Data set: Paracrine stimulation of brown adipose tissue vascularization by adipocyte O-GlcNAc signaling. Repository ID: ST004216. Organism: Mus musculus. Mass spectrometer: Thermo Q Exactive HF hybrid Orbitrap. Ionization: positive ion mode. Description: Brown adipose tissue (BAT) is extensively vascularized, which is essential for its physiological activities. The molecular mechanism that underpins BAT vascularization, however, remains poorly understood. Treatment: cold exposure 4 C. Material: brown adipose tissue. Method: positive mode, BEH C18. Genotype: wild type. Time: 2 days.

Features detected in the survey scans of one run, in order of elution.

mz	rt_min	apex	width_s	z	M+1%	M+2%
243.1956	9.81	7.8e5	2	-	-	-
167.1433	9.81	7.5e5	3	-	-	-
153.1276	9.81	6.4e5	4	-	-	-
83.0856	9.81	5.5e5	3	-	-	-
125.1327	9.81	5.0e5	3	-	-	-
151.1120	9.81	5.0e5	3	-	-	-
161.1327	9.81	5.0e5	3	-	-	-
147.1170	9.81	4.8e5	3	-	-	-
133.1014	9.81	4.4e5	3	-	-	-
123.1170	9.81	4.4e5	9	-	-	-
297.2789	9.81	4.3e5	3	-	-	-
291.2680	9.81	4.2e5	3	-	-	-
137.0963	9.81	4.1e5	4	-	-	-
157.1225	9.81	4.1e5	3	-	-	-
125.0963	9.81	3.3e5	10	-	-	-
169.1225	9.81	3.3e5	4	-	-	-
543.3456	9.82	4.4e6	3	2	50	-
270.2792	9.82	4.1e6	2	1	14	-
104.1071	9.82	2.7e6	4	-	-	-
330.2767	9.82	2.6e6	5	-	-	-
459.8093	9.82	2.2e6	2	-	-	-
530.3799	9.82	2.0e6	2	-	-	-
338.1704	9.82	1.3e6	4	-	-	-
292.2611	9.82	1.1e6	2	-	-	-
321.2275	9.82	9.5e5	4	-	-	-
323.2581	9.82	9.0e5	4	-	-	-
535.8581	9.82	7.5e5	2	-	-	-
250.1779	9.82	7.0e5	2	-	-	-
184.0735	9.82	6.2e5	2	-	-	-
614.3405	9.82	3.3e5	3	-	-	-
429.7689	9.83	2.6e6	2	2	47	-
562.3274	9.83	2.6e6	2	1	24	-
131.0911	9.83	2.1e6	3	-	-	-
551.3317	9.83	2.0e6	2	2	59	-
131.0926	9.83	1.5e6	3	-	-	-
429.2706	9.83	1.5e6	3	-	-	-
413.7941	9.83	1.4e6	2	2	45	-
136.5865	9.83	1.3e6	2	-	-	-
136.5882	9.83	9.1e5	2	-	-	-
131.3419	9.83	5.7e5	2	-	-	-
